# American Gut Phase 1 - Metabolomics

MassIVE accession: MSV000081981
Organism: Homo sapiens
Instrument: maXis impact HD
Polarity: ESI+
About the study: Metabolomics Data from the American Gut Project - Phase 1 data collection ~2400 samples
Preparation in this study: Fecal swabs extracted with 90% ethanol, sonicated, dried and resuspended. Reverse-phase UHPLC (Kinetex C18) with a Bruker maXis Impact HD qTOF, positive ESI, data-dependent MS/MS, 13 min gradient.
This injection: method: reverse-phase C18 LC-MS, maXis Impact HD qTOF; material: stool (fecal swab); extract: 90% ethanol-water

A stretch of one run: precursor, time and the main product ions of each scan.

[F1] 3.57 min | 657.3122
- 341.1455; 100
- 657.3156; 27
- 342.1495; 18
- 217.0690; 16
- 655.3534; 11
- 89.0582; 8
- 303.1345; 8
- 429.1648; 8
- 447.1791; 6
- 319.1622; 6
- 133.0844; 6
- 257.1272; 4
- 304.1387; 4
- 534.2443; 3
- 639.2958; 3
- 301.1580; 3
- 177.1069; 3
- 431.1797; 2
- 302.1537; 2
- 166.0850; 2
- 516.2358; 2
- 535.2461; 2
- 343.1595; 2
- 175.0952; 2
- 273.1536; 2
- 194.0807; 2
- 320.1691; 2
- 229.1339; 2

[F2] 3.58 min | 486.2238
- 349.1400; 100
- 345.1453; 39
- 168.0647; 23
- 350.1406; 22
- 182.0778; 15
- 138.0902; 14
- 486.2245; 11
- 346.1473; 11
- 286.1089; 7
- 244.0986; 7
- 124.0729; 6
- 166.0904; 6
- 267.1077; 5
- 133.0862; 5
- 304.1165; 5
- 469.2021; 5
- 289.1172; 5
- 122.0651; 4
- 317.1539; 4
- 169.0706; 4
- 242.1085; 4
- 254.0797; 4
- 266.1101; 4
- 284.1140; 4
- 332.1169; 4
- 99.0483; 3
- 108.0411; 3
- 123.0633; 3

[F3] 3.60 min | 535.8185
- 133.0845; 100
- 535.8169; 84
- 527.3071; 83
- 89.0579; 81
- 177.1097; 56
- 193.0474; 51
- 527.8096; 38
- 188.1032; 35
- 210.1162; 29
- 232.1291; 29
- 254.1407; 27
- 166.0891; 26
- 525.3320; 23
- 295.6879; 19
- 524.8292; 19
- 519.2451; 18
- 276.1524; 17
- 525.8286; 17
- 533.8443; 15
- 124.0789; 11
- 87.0440; 11
- 237.0750; 11
- 265.1734; 11
- 155.1026; 10
- 320.1847; 10
- 298.1706; 10
- 134.0904; 9
- 144.0749; 9

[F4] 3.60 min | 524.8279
- 89.0584; 100
- 133.0842; 81
- 177.1108; 73
- 166.0903; 36
- 221.1361; 32
- 523.2712; 26
- 188.1030; 23
- 232.1306; 19
- 265.1653; 16
- 131.0670; 11
- 155.0983; 11
- 144.0766; 11
- 102.0672; 11
- 168.1040; 10
- 243.1537; 10
- 87.0442; 9
- 230.1490; 9
- 208.1374; 9
- 134.0881; 8
- 199.1230; 8
- 309.1899; 7
- 524.8273; 7
- 364.1163; 6
- 317.1480; 5
- 491.7695; 5
- 200.1239; 5
- 295.6935; 5
- 210.1132; 5

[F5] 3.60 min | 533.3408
- 89.0583; 100
- 193.0493; 92
- 133.0847; 87
- 525.3322; 60
- 527.3019; 46
- 533.3441; 34
- 210.1142; 34
- 254.1411; 33
- 188.1034; 33
- 144.0740; 32
- 519.2451; 32
- 524.8340; 32
- 237.0801; 27
- 221.1368; 23
- 232.1240; 22
- 177.1099; 18
- 527.8179; 18
- 295.6874; 17
- 149.0233; 16
- 87.0426; 16
- 166.0876; 14
- 505.2969; 13
- 531.7715; 12
- 325.1313; 12
- 320.1885; 11
- 531.2474; 11
- 525.8259; 11
- 527.5999; 11

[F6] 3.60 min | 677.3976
- 89.0580; 100
- 133.0845; 82
- 675.3241; 28
- 341.1440; 27
- 675.8884; 24
- 131.0667; 23
- 674.3478; 20
- 666.8715; 19
- 448.1723; 18
- 675.3754; 17
- 659.2802; 14
- 327.2029; 14
- 533.2137; 14
- 283.1648; 13
- 503.3136; 13
- 111.0439; 13
- 666.3728; 12
- 674.9078; 12
- 674.8699; 12
- 459.2804; 11
- 583.0057; 11
- 662.3933; 11
- 361.2182; 11
- 221.1358; 10
- 305.1593; 10
- 467.2480; 10
- 177.1124; 10
- 338.6989; 10

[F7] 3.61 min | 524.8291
- 89.0582; 100
- 133.0841; 82
- 177.1110; 62
- 166.0913; 45
- 221.1384; 33
- 523.2743; 26
- 243.1518; 25
- 188.1015; 25
- 199.1270; 18
- 232.1275; 15
- 155.0975; 15
- 353.2191; 13
- 210.1141; 12
- 265.1638; 11
- 516.3104; 9
- 524.8278; 8
- 175.0948; 7
- 124.0846; 7
- 219.1194; 7
- 309.1924; 7
- 239.1454; 6
- 87.0419; 6
- 522.2571; 6
- 144.0783; 6
- 90.0608; 5
- 80.0534; 5
- 131.0646; 5
- 102.0676; 5

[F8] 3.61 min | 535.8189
- 193.0483; 100
- 133.0843; 59
- 527.3036; 46
- 89.0584; 44
- 237.0736; 43
- 519.2442; 35
- 177.1130; 34
- 527.8058; 25
- 524.8356; 18
- 149.0222; 18
- 210.1159; 18
- 221.1349; 16
- 188.1048; 15
- 232.1300; 15
- 166.0855; 15
- 265.1693; 14
- 520.2515; 13
- 516.3196; 12
- 109.0575; 11
- 525.3250; 11
- 176.8536; 10
- 287.1827; 10
- 199.1262; 10
- 233.0662; 10
- 238.0775; 10
- 525.3580; 9
- 325.1297; 9
- 276.1607; 8

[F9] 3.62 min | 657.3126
- 657.3120; 100
- 303.1348; 18
- 429.1642; 16
- 447.1740; 15
- 257.1255; 10
- 516.2307; 10
- 639.3102; 10
- 193.1337; 9
- 449.1870; 9
- 286.1320; 8
- 301.1537; 8
- 341.1468; 8
- 534.2452; 8
- 258.1341; 8
- 655.3018; 6
- 448.1865; 6
- 285.1190; 5
- 89.0598; 5
- 343.1645; 5
- 342.1125; 5
- 655.3585; 5
- 177.1181; 5
- 305.1476; 5
- 640.3086; 4
- 415.2113; 4
- 124.0784; 4
- 177.1016; 4
- 458.2011; 4

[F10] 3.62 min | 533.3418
- 89.0580; 100
- 133.0856; 91
- 519.2441; 53
- 193.0485; 53
- 527.3033; 42
- 177.1127; 40
- 166.0884; 29
- 144.0817; 25
- 524.8229; 25
- 221.1415; 23
- 525.3235; 22
- 232.1267; 21
- 265.1612; 20
- 103.0368; 16
- 516.3079; 15
- 149.0224; 15
- 254.1450; 14
- 489.3371; 14
- 188.1070; 13
- 533.3466; 13
- 155.1096; 11
- 87.0448; 11
- 527.8096; 11
- 520.2443; 10
- 122.0678; 10
- 507.2964; 10
- 80.0565; 9
- 309.1864; 9

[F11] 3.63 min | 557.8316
- 549.3221; 100
- 557.8297; 81
- 133.0847; 67
- 89.0582; 67
- 549.8221; 61
- 177.1100; 45
- 188.1028; 34
- 555.3599; 31
- 546.8332; 29
- 221.1353; 28
- 550.3196; 26
- 232.1259; 20
- 254.1436; 17
- 144.0750; 15
- 481.2650; 14
- 210.1143; 13
- 555.8589; 12
- 359.1534; 11
- 538.3191; 11
- 155.0961; 10
- 547.3159; 10
- 134.0854; 9
- 538.8305; 8
- 276.1547; 8
- 547.3452; 8
- 555.3068; 8
- 199.1238; 8
- 479.2446; 7

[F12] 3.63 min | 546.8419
- 89.0584; 100
- 177.1116; 78
- 133.0846; 59
- 221.1379; 40
- 545.2856; 24
- 232.1286; 21
- 243.1514; 18
- 166.0901; 17
- 188.1001; 17
- 199.1212; 16
- 144.0757; 14
- 546.8467; 12
- 102.0666; 10
- 87.0420; 9
- 124.0828; 9
- 538.3298; 9
- 175.0958; 9
- 265.1628; 8
- 146.0927; 6
- 134.0880; 6
- 397.2393; 6
- 80.0518; 6
- 210.1167; 6
- 155.0986; 6
- 254.1382; 5
- 544.2268; 5
- 529.2681; 5
- 218.1045; 4

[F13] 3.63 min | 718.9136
- 133.0844; 100
- 718.9098; 87
- 710.8989; 67
- 89.0582; 67
- 710.3975; 60
- 177.1122; 53
- 437.2346; 53
- 707.9252; 49
- 717.3039; 46
- 711.3988; 45
- 283.1770; 32
- 207.0512; 28
- 349.1873; 28
- 708.9375; 27
- 113.0573; 22
- 360.1296; 22
- 699.4048; 22
- 709.9263; 21
- 711.8875; 20
- 483.2073; 20
- 538.3015; 20
- 305.1497; 19
- 261.1304; 17
- 375.1999; 17
- 251.0800; 16
- 525.2792; 16
- 129.0445; 15
- 157.0822; 15

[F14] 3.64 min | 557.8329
- 133.0837; 100
- 557.8297; 89
- 89.0579; 76
- 549.3202; 64
- 549.8197; 64
- 254.1407; 51
- 546.8399; 38
- 547.3404; 37
- 188.1006; 30
- 177.1090; 28
- 210.1134; 23
- 550.3221; 21
- 555.8562; 18
- 166.0896; 17
- 243.1483; 13
- 221.1372; 13
- 555.3550; 12
- 265.1616; 12
- 276.1548; 12
- 538.8343; 11
- 538.3286; 11
- 547.8450; 11
- 178.1106; 10
- 144.0753; 10
- 232.1243; 10
- 359.1613; 9
- 555.2017; 9
- 386.2201; 8

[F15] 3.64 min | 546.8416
- 133.0844; 100
- 89.0583; 91
- 177.1116; 59
- 221.1372; 39
- 545.2939; 30
- 188.1013; 29
- 166.0880; 25
- 232.1296; 19
- 80.0528; 14
- 243.1509; 14
- 87.0436; 13
- 199.1239; 13
- 155.0961; 12
- 538.3331; 11
- 309.1928; 11
- 546.8409; 10
- 353.2142; 10
- 210.1159; 9
- 265.1625; 9
- 254.1369; 9
- 144.0751; 9
- 102.0662; 8
- 117.0870; 8
- 146.0926; 6
- 327.2057; 6
- 359.0779; 6
- 538.3010; 5
- 276.1558; 5

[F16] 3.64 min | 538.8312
- 89.0583; 100
- 133.0836; 97
- 177.1116; 81
- 221.1407; 48
- 155.0988; 45
- 102.0660; 25
- 199.1279; 19
- 124.0799; 16
- 131.0691; 13
- 243.1534; 12
- 193.0481; 12
- 265.1684; 9
- 80.0528; 9
- 519.2379; 7
- 516.3119; 7
- 134.0904; 7
- 537.2921; 7
- 208.1273; 6
- 111.0719; 6
- 146.0949; 6
- 536.2808; 5
- 175.0934; 5
- 239.1481; 5
- 120.0746; 5
- 397.2385; 5
- 353.2168; 5
- 178.1125; 5
- 520.2364; 5

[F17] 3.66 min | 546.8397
- 89.0591; 100
- 177.1096; 72
- 133.0832; 67
- 199.1237; 64
- 221.1381; 62
- 175.0937; 35
- 254.1511; 29
- 545.2869; 29
- 155.0957; 28
- 87.0427; 23
- 193.0473; 23
- 276.1664; 23
- 144.0768; 22
- 309.1894; 22
- 265.1636; 18
- 538.3223; 18
- 243.1498; 17
- 178.9950; 15
- 377.1139; 15
- 223.1540; 13
- 423.2036; 13
- 102.0661; 13
- 364.1898; 13
- 192.0966; 13
- 504.2171; 13
- 367.1509; 12
- 80.0525; 12
- 535.9446; 11

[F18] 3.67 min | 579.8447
- 133.0850; 100
- 579.8433; 99
- 571.3345; 90
- 89.0585; 85
- 571.8334; 84
- 193.0480; 79
- 237.0719; 50
- 563.2696; 48
- 177.1109; 46
- 568.8551; 44
- 569.3589; 34
- 221.1366; 34
- 254.1415; 29
- 577.8657; 27
- 577.3699; 26
- 232.1319; 26
- 572.3339; 25
- 298.1663; 18
- 188.0998; 17
- 144.0770; 16
- 210.1158; 16
- 149.0233; 14
- 564.2667; 13
- 166.0915; 12
- 243.1530; 11
- 560.3416; 11
- 569.8588; 11
- 238.0782; 11

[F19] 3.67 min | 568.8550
- 133.0848; 100
- 89.0588; 67
- 177.1099; 56
- 221.1380; 32
- 243.1508; 23
- 567.2964; 20
- 166.0896; 20
- 124.0779; 19
- 144.0764; 17
- 199.1263; 16
- 188.1050; 11
- 232.1276; 10
- 155.0972; 10
- 254.1397; 8
- 309.1881; 8
- 265.1661; 7
- 568.8506; 7
- 298.1682; 7
- 252.1671; 7
- 566.2933; 7
- 353.2179; 6
- 168.1043; 5
- 102.0650; 5
- 560.8539; 5
- 190.1211; 5
- 560.3434; 5
- 131.0715; 4
- 134.0889; 4

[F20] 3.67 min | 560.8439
- 89.0585; 100
- 133.0846; 88
- 177.1123; 76
- 193.0495; 32
- 221.1369; 29
- 199.1234; 28
- 155.0998; 28
- 124.0803; 23
- 243.1451; 16
- 80.0538; 15
- 134.0893; 12
- 265.1618; 11
- 237.0743; 9
- 549.3254; 9
- 102.0672; 8
- 164.1075; 7
- 149.0221; 7
- 146.0898; 7
- 90.0630; 6
- 176.1011; 6
- 557.8403; 6
- 559.2422; 5
- 349.1776; 4
- 194.0478; 4
- 287.1627; 4
- 175.0922; 4
- 283.1723; 4
- 306.1380; 4

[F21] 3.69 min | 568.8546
- 133.0834; 100
- 89.0587; 66
- 177.1108; 51
- 567.2990; 28
- 144.0770; 18
- 221.1375; 17
- 188.1057; 16
- 124.0798; 15
- 265.1629; 15
- 244.1515; 11
- 243.1493; 10
- 560.3525; 9
- 210.1115; 8
- 155.1008; 8
- 102.0677; 8
- 184.1046; 7
- 207.0520; 7
- 274.1786; 7
- 296.1891; 7
- 568.8489; 7
- 178.1138; 7
- 561.3513; 7
- 135.0966; 6
- 300.2036; 6
- 249.0375; 6
- 419.2393; 6
- 547.3252; 6
- 171.0110; 6

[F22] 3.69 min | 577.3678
- 193.0487; 100
- 89.0583; 92
- 133.0843; 89
- 177.1102; 53
- 568.8574; 38
- 254.1425; 28
- 571.3356; 27
- 569.3615; 24
- 577.3674; 22
- 571.8316; 22
- 232.1283; 20
- 149.0229; 18
- 221.1358; 18
- 563.2698; 17
- 295.6862; 14
- 87.0421; 13
- 134.0894; 12
- 528.2582; 11
- 178.1127; 11
- 222.1441; 11
- 109.0585; 10
- 237.0741; 10
- 103.0363; 9
- 265.1660; 9
- 147.0728; 9
- 210.1173; 9
- 230.1511; 9
- 175.0999; 8

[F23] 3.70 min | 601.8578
- 601.8583; 100
- 133.0845; 71
- 177.1102; 46
- 89.0590; 45
- 593.3393; 43
- 599.8848; 29
- 599.3796; 27
- 591.3647; 27
- 221.1371; 26
- 590.8665; 26
- 166.0884; 22
- 593.8469; 22
- 599.2321; 18
- 232.1275; 12
- 591.8752; 12
- 188.1008; 10
- 254.1453; 10
- 144.0772; 10
- 265.1657; 10
- 571.8393; 8
- 178.1174; 7
- 210.1135; 7
- 507.2813; 6
- 175.0920; 6
- 582.3568; 6
- 502.5746; 6
- 243.1509; 5
- 462.2041; 5

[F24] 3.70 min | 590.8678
- 133.0849; 100
- 89.0589; 65
- 177.1120; 47
- 589.3150; 24
- 221.1371; 23
- 590.8698; 22
- 210.1163; 17
- 243.1528; 16
- 199.1214; 16
- 265.1627; 14
- 166.0885; 14
- 144.0768; 12
- 287.1712; 11
- 254.1427; 11
- 178.1149; 11
- 579.3495; 10
- 232.1313; 9
- 175.0932; 9
- 131.0685; 8
- 295.6875; 8
- 80.0529; 8
- 527.3279; 6
- 188.1030; 6
- 557.3010; 6
- 90.0618; 6
- 117.0902; 5
- 142.9183; 5
- 155.1014; 5

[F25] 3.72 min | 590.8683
- 133.0844; 100
- 89.0592; 88
- 177.1107; 60
- 221.1360; 27
- 188.1032; 22
- 210.1136; 19
- 582.3566; 16
- 124.0797; 16
- 589.3141; 15
- 103.0370; 13
- 155.0978; 12
- 309.1914; 12
- 199.1241; 12
- 166.0908; 10
- 287.1738; 9
- 265.1667; 9
- 276.1554; 8
- 190.1185; 8
- 283.1798; 7
- 161.1140; 7
- 207.1227; 7
- 243.1532; 7
- 254.1447; 7
- 318.2094; 7
- 279.1712; 7
- 590.8691; 7
- 588.3111; 6
- 232.1310; 6

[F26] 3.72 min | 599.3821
- 133.0849; 100
- 89.0594; 43
- 177.1120; 39
- 591.3745; 34
- 590.8689; 27
- 593.3469; 24
- 144.0748; 24
- 582.3508; 19
- 593.8478; 19
- 591.8751; 18
- 87.0409; 15
- 343.8916; 15
- 599.3833; 14
- 597.3509; 13
- 569.3657; 12
- 265.1661; 12
- 594.3558; 11
- 295.6924; 11
- 117.0884; 11
- 233.0675; 11
- 208.1274; 10
- 276.1547; 9
- 323.1693; 9
- 455.7609; 9
- 221.1378; 9
- 124.0840; 8
- 210.1223; 8
- 489.1054; 8

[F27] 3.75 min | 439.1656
- 140.1060; 100
- 391.1596; 79
- 393.1586; 25
- 392.1646; 17
- 373.1462; 15
- 177.1126; 12
- 166.0957; 9
- 421.1550; 8
- 141.1107; 7
- 439.1663; 6
- 188.0998; 5
- 437.2278; 5
- 394.1589; 5
- 422.1496; 5
- 89.0594; 3
- 351.0848; 3
- 423.2205; 3
- 313.1078; 3
- 152.0574; 3
- 270.0975; 3
- 349.1572; 3
- 375.1503; 3
- 319.1418; 3
- 345.1567; 3
- 216.1439; 3
- 423.6915; 3
- 330.6831; 3
- 160.0443; 3

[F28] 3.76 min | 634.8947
- 89.0580; 100
- 133.0842; 78
- 177.1107; 55
- 221.1388; 44
- 634.8984; 43
- 633.3393; 29
- 633.2892; 15
- 210.1195; 14
- 232.1321; 14
- 254.1422; 13
- 295.6921; 13
- 134.0870; 12
- 188.0963; 11
- 320.1864; 11
- 626.3764; 11
- 208.1438; 10
- 265.1648; 9
- 276.1554; 9
- 243.1534; 9
- 178.1127; 9
- 274.1703; 8
- 397.2524; 8
- 252.1580; 7
- 230.1491; 7
- 90.0612; 7
- 124.0711; 7
- 309.1881; 6
- 622.8433; 6

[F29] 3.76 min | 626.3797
- 623.0323; 100
- 133.0851; 72
- 177.1110; 44
- 221.1379; 36
- 624.0312; 30
- 623.8669; 29
- 89.0582; 28
- 624.3716; 18
- 87.0427; 14
- 309.1894; 13
- 615.8554; 12
- 243.1475; 12
- 124.0816; 11
- 199.1232; 11
- 541.0097; 11
- 624.8737; 11
- 265.1613; 10
- 267.9434; 10
- 134.0861; 9
- 607.2935; 9
- 166.0899; 8
- 624.3144; 8
- 144.0755; 8
- 80.0534; 8
- 394.9795; 8
- 193.0477; 7
- 175.0942; 7
- 619.8652; 7

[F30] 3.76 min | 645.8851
- 645.8882; 100
- 133.0848; 55
- 89.0577; 36
- 634.8951; 29
- 643.4027; 29
- 635.3919; 25
- 643.9058; 24
- 166.0894; 23
- 637.8765; 23
- 177.1096; 21
- 637.3701; 15
- 221.1379; 12
- 80.0532; 10
- 635.8725; 10
- 87.0435; 9
- 254.1408; 9
- 607.2333; 9
- 644.3278; 8
- 193.0505; 7
- 175.0919; 7
- 339.7199; 7
- 210.1170; 7
- 144.0751; 6
- 626.8851; 6
- 643.2555; 6
- 298.1718; 5
- 565.7296; 5
- 232.1202; 5

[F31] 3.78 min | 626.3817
- 623.0308; 100
- 133.0840; 46
- 624.0347; 31
- 177.1116; 26
- 221.1359; 22
- 89.0581; 18
- 199.1253; 14
- 265.1622; 11
- 243.1516; 10
- 623.8731; 10
- 124.0801; 9
- 624.3219; 9
- 624.3708; 9
- 87.0430; 8
- 155.0972; 8
- 245.9331; 7
- 478.9949; 6
- 615.8529; 6
- 227.9256; 6
- 623.3088; 6
- 301.1481; 6
- 622.0298; 6
- 193.0484; 5
- 131.0701; 5
- 243.9462; 5
- 351.9550; 5
- 178.1142; 5
- 541.0120; 4

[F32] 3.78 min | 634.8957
- 89.0580; 100
- 133.0843; 73
- 177.1102; 47
- 221.1432; 31
- 265.1602; 29
- 309.1924; 20
- 102.0659; 19
- 633.3162; 15
- 301.1540; 14
- 193.0458; 13
- 317.6964; 13
- 547.2864; 12
- 590.8760; 11
- 166.0840; 11
- 185.9719; 10
- 134.0896; 10
- 175.0954; 10
- 296.1888; 10
- 124.0761; 9
- 277.0974; 9
- 303.1385; 9
- 371.2396; 9
- 535.2182; 9
- 230.1483; 9
- 135.0947; 8
- 350.1708; 8
- 436.1921; 8
- 436.7652; 8

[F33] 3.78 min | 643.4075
- 133.0840; 100
- 643.4092; 83
- 177.1125; 42
- 89.0571; 39
- 637.3679; 38
- 635.3918; 32
- 144.0744; 24
- 626.2998; 24
- 444.1695; 20
- 102.0653; 20
- 634.8871; 19
- 221.1350; 19
- 232.1204; 19
- 146.0928; 17
- 155.0940; 17
- 154.0847; 15
- 263.1479; 14
- 637.8560; 14
- 641.0148; 14
- 637.4291; 13
- 641.8879; 13
- 124.0824; 13
- 145.0677; 13
- 307.0992; 13
- 464.2005; 12
- 626.1430; 12
- 218.1390; 11
- 262.1223; 11

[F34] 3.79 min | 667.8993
- 667.8976; 100
- 133.0840; 70
- 193.0506; 61
- 177.1073; 48
- 665.9183; 38
- 657.4156; 37
- 665.4232; 37
- 237.0727; 35
- 656.9081; 32
- 89.0587; 28
- 659.3840; 25
- 254.1365; 15
- 660.3948; 14
- 651.3223; 14
- 659.8875; 13
- 303.1716; 13
- 134.0866; 12
- 265.1608; 12
- 146.0879; 11
- 657.9267; 11
- 188.1014; 10
- 295.6843; 10
- 529.2711; 10
- 180.0981; 8
- 276.1544; 8
- 239.0963; 8
- 636.4040; 8
- 665.3029; 8

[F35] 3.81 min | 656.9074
- 89.0586; 100
- 655.2957; 60
- 133.0839; 54
- 655.3569; 52
- 429.1642; 43
- 534.2375; 43
- 254.1435; 42
- 447.1833; 42
- 177.1107; 39
- 221.1403; 33
- 166.0884; 32
- 257.1273; 31
- 656.9073; 27
- 176.1052; 26
- 301.1500; 26
- 265.1650; 24
- 535.2487; 23
- 124.0786; 22
- 449.2006; 21
- 134.0876; 20
- 279.1807; 19
- 397.2430; 19
- 494.2208; 19
- 338.1401; 18
- 274.1301; 18
- 252.1628; 17
- 193.1390; 17
- 321.1392; 17

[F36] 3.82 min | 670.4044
- 89.0581; 100
- 177.1098; 58
- 133.0836; 54
- 667.9016; 45
- 668.3967; 43
- 221.1387; 30
- 243.1511; 25
- 193.0473; 24
- 166.0860; 20
- 124.0748; 19
- 155.1005; 17
- 178.1131; 17
- 309.1898; 16
- 659.3979; 15
- 667.3751; 14
- 199.1214; 14
- 655.2987; 13
- 370.1911; 13
- 107.0655; 12
- 351.2068; 12
- 176.0644; 12
- 265.1686; 12
- 87.0402; 11
- 168.1104; 11
- 376.1653; 11
- 402.1605; 10
- 659.8854; 10
- 298.1649; 10

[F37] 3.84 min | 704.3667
- 704.3645; 100
- 343.1648; 48
- 133.0842; 21
- 591.3135; 17
- 457.2200; 16
- 456.2104; 14
- 177.1120; 13
- 89.0580; 13
- 344.1666; 11
- 660.3710; 10
- 150.0892; 9
- 592.3225; 8
- 166.0865; 7
- 221.1343; 7
- 466.2386; 6
- 467.2360; 6
- 561.2720; 6
- 412.2191; 5
- 413.2236; 5
- 661.3817; 5
- 199.1248; 5
- 536.2989; 4
- 269.1297; 4
- 124.0766; 4
- 562.2688; 4
- 134.0905; 4
- 224.1300; 4
- 700.9232; 4

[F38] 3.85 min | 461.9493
- 133.0850; 100
- 89.0587; 60
- 177.1120; 49
- 155.0980; 38
- 102.0669; 29
- 80.0530; 25
- 232.1289; 15
- 87.0413; 12
- 221.1369; 12
- 168.1084; 11
- 124.0799; 11
- 188.1013; 10
- 134.0886; 9
- 178.1126; 9
- 175.0940; 8
- 144.0770; 8
- 460.3538; 8
- 111.0712; 7
- 283.1730; 7
- 459.2140; 7
- 131.0733; 7
- 166.0899; 7
- 459.3349; 6
- 369.2403; 6
- 415.2569; 6
- 276.1563; 5
- 288.0609; 5
- 407.6935; 5

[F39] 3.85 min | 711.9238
- 711.9204; 100
- 133.0840; 53
- 89.0574; 52
- 709.4519; 38
- 709.9491; 37
- 193.0519; 27
- 703.4055; 22
- 700.9367; 21
- 177.1089; 21
- 155.0974; 19
- 131.0710; 17
- 117.0864; 17
- 221.1385; 14
- 695.3657; 14
- 701.4705; 14
- 237.0701; 12
- 144.0729; 11
- 353.2131; 11
- 695.3324; 10
- 325.1192; 10
- 91.0675; 9
- 374.9612; 9
- 631.2969; 9
- 310.1843; 9
- 401.0983; 8
- 343.1367; 8
- 667.2518; 8
- 267.1291; 8

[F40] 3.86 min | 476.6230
- 133.0842; 100
- 89.0578; 95
- 177.1114; 61
- 155.0990; 41
- 124.0783; 39
- 102.0663; 26
- 80.0545; 23
- 221.1390; 21
- 199.1226; 18
- 168.1054; 18
- 87.0430; 16
- 146.0932; 15
- 166.0883; 11
- 243.1492; 8
- 461.2514; 8
- 232.1307; 8
- 90.0615; 7
- 397.2455; 7
- 188.1079; 7
- 164.1066; 7
- 144.0748; 6
- 175.0964; 6
- 131.0680; 6
- 474.2915; 6
- 329.1544; 5
- 103.0370; 5
- 210.1131; 5
- 207.1192; 4

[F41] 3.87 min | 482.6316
- 133.0858; 100
- 89.0578; 80
- 177.1096; 77
- 221.1323; 34
- 166.0882; 29
- 188.1003; 29
- 87.0429; 28
- 144.0769; 28
- 102.0667; 19
- 265.1651; 14
- 155.0977; 13
- 124.0791; 13
- 199.1228; 11
- 122.0612; 10
- 211.1202; 10
- 243.1596; 9
- 80.0524; 9
- 210.1122; 8
- 353.2092; 8
- 276.1799; 8
- 462.2583; 8
- 146.0885; 8
- 298.1715; 7
- 134.0884; 7
- 472.2945; 7
- 375.7025; 6
- 168.1099; 6
- 476.9359; 6

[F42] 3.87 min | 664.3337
- 664.3372; 100
- 416.1791; 32
- 372.1891; 12
- 417.1878; 11
- 343.1612; 8
- 273.1607; 7
- 357.1680; 7
- 180.0999; 6
- 303.1663; 6
- 620.3408; 6
- 205.0927; 5
- 191.0817; 4
- 148.0785; 4
- 662.3105; 4
- 192.0637; 4
- 163.0838; 4
- 345.1536; 4
- 522.2293; 4
- 284.1405; 3
- 89.0581; 3
- 495.2608; 3
- 299.1403; 3
- 373.1913; 3
- 239.0984; 3
- 539.2444; 3
- 444.2237; 3
- 616.6470; 3
- 621.3617; 3

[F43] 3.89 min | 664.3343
- 664.3336; 100
- 416.1800; 20
- 417.1886; 14
- 343.1645; 10
- 372.1894; 9
- 180.1032; 5
- 373.1939; 4
- 205.0968; 4
- 371.1848; 4
- 620.3405; 4
- 662.3196; 3
- 495.2637; 3
- 297.1542; 3
- 273.1612; 3
- 341.1476; 3
- 423.2350; 3
- 357.1691; 3
- 540.2549; 3
- 418.1936; 2
- 166.0834; 2
- 398.1704; 2
- 370.1756; 2
- 284.1357; 2
- 310.1551; 2
- 225.1236; 2
- 207.1075; 2
- 344.1671; 2
- 325.1531; 2

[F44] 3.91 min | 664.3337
- 664.3342; 100
- 416.1812; 16
- 417.1862; 9
- 372.1904; 6
- 343.1643; 6
- 373.1991; 4
- 166.0842; 4
- 370.1766; 2
- 205.0959; 2
- 620.3394; 2
- 371.1806; 2
- 540.2551; 2
- 662.3205; 2
- 418.1931; 2
- 357.1655; 2
- 344.1689; 2
- 191.0811; 2
- 273.1560; 2
- 221.0900; 2
- 298.1542; 2
- 374.1689; 2
- 291.1702; 2
- 325.1534; 2
- 148.0744; 2
- 284.1408; 1
- 206.1028; 1
- 591.3240; 1
- 222.0969; 1

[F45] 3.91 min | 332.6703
- 332.6678; 100
- 125.0844; 32
- 124.0746; 18
- 323.6672; 15
- 126.0891; 13
- 110.0575; 12
- 257.1692; 10
- 239.1292; 10
- 324.1453; 10
- 166.0865; 10
- 325.1653; 9
- 260.1563; 9
- 149.0833; 7
- 312.1735; 7
- 205.0934; 6
- 261.1318; 6
- 284.1381; 6
- 176.0948; 6
- 173.9542; 5
- 192.0325; 5
- 327.1499; 5
- 174.1076; 5
- 296.6732; 5
- 278.1435; 5
- 93.0662; 5
- 208.0953; 5
- 270.1656; 5
- 309.6751; 5

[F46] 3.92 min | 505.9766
- 133.0851; 100
- 89.0586; 94
- 177.1106; 84
- 102.0670; 54
- 124.0804; 35
- 155.0972; 33
- 146.0933; 28
- 221.1369; 24
- 87.0426; 21
- 168.1059; 19
- 265.1646; 18
- 199.1266; 17
- 80.0524; 14
- 175.0937; 11
- 232.1271; 11
- 166.0879; 11
- 190.1167; 10
- 243.1551; 10
- 134.0866; 8
- 353.2151; 8
- 107.0684; 7
- 131.0725; 7
- 208.1247; 6
- 499.8761; 6
- 251.1696; 6
- 186.9384; 5
- 389.1559; 5
- 371.2198; 5

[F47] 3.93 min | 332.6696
- 332.6728; 100
- 124.0741; 47
- 125.0827; 35
- 298.1568; 20
- 324.1664; 20
- 323.6655; 18
- 225.1280; 12
- 316.1482; 12
- 222.0959; 11
- 207.1190; 11
- 236.1142; 10
- 164.0788; 9
- 273.1566; 8
- 166.0805; 8
- 191.0795; 8
- 330.1786; 8
- 253.1384; 8
- 269.1357; 8
- 303.1820; 8
- 324.6669; 8
- 302.1624; 7
- 148.0736; 7
- 176.0916; 7
- 223.1209; 7
- 218.1255; 7
- 251.1532; 7
- 158.0588; 7
- 261.1100; 7

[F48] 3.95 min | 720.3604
- 720.3633; 100
- 343.1651; 29
- 472.2063; 9
- 473.2148; 6
- 428.2168; 6
- 344.1635; 6
- 429.2245; 5
- 676.3735; 5
- 591.3149; 5
- 577.2633; 4
- 718.3480; 3
- 474.2188; 3
- 466.2296; 3
- 479.2698; 3
- 578.2778; 3
- 592.3220; 2
- 273.1595; 2
- 702.3408; 2
- 467.2361; 2
- 166.0846; 2
- 301.1596; 2
- 596.2845; 2
- 717.3157; 2
- 325.1588; 2
- 411.2118; 2
- 283.1428; 2
- 270.1335; 2
- 409.2015; 2

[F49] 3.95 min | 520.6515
- 89.0586; 100
- 133.0850; 81
- 177.1105; 66
- 155.0972; 26
- 146.0927; 25
- 124.0769; 25
- 102.0660; 19
- 243.1484; 17
- 199.1245; 12
- 87.0419; 10
- 134.0871; 10
- 221.1329; 10
- 265.1692; 10
- 111.0732; 8
- 90.0625; 8
- 517.9417; 7
- 168.1042; 7
- 144.0764; 7
- 129.0574; 6
- 210.1122; 6
- 80.0537; 6
- 219.1240; 6
- 371.2265; 5
- 235.8215; 5
- 175.0927; 5
- 251.1473; 5
- 209.1059; 5
- 518.7352; 4

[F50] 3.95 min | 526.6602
- 133.0845; 100
- 89.0574; 88
- 155.0987; 48
- 177.1113; 45
- 243.1529; 40
- 166.0875; 30
- 124.0793; 29
- 210.1120; 28
- 199.1226; 27
- 168.1065; 23
- 221.1335; 23
- 102.0667; 21
- 393.2129; 20
- 80.0548; 19
- 146.0906; 19
- 144.0748; 18
- 254.1405; 17
- 188.1013; 16
- 117.0900; 16
- 219.1200; 13
- 218.1021; 13
- 87.0433; 12
- 300.2028; 12
- 207.1153; 11
- 265.1546; 11
- 287.8399; 11
- 298.1242; 11
- 121.0637; 11

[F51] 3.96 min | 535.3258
- 133.0845; 100
- 177.1110; 77
- 89.0586; 77
- 155.0976; 45
- 199.1223; 35
- 124.0797; 26
- 221.1374; 24
- 102.0671; 21
- 146.0935; 20
- 80.0536; 16
- 243.1468; 10
- 188.1029; 10
- 134.0867; 9
- 144.0751; 9
- 166.0891; 9
- 168.1041; 9
- 87.0414; 9
- 111.0699; 8
- 164.1025; 7
- 131.0663; 6
- 190.1208; 6
- 265.1685; 6
- 175.0935; 5
- 232.1243; 5
- 229.1521; 4
- 355.2307; 4
- 533.2950; 4
- 135.1059; 4
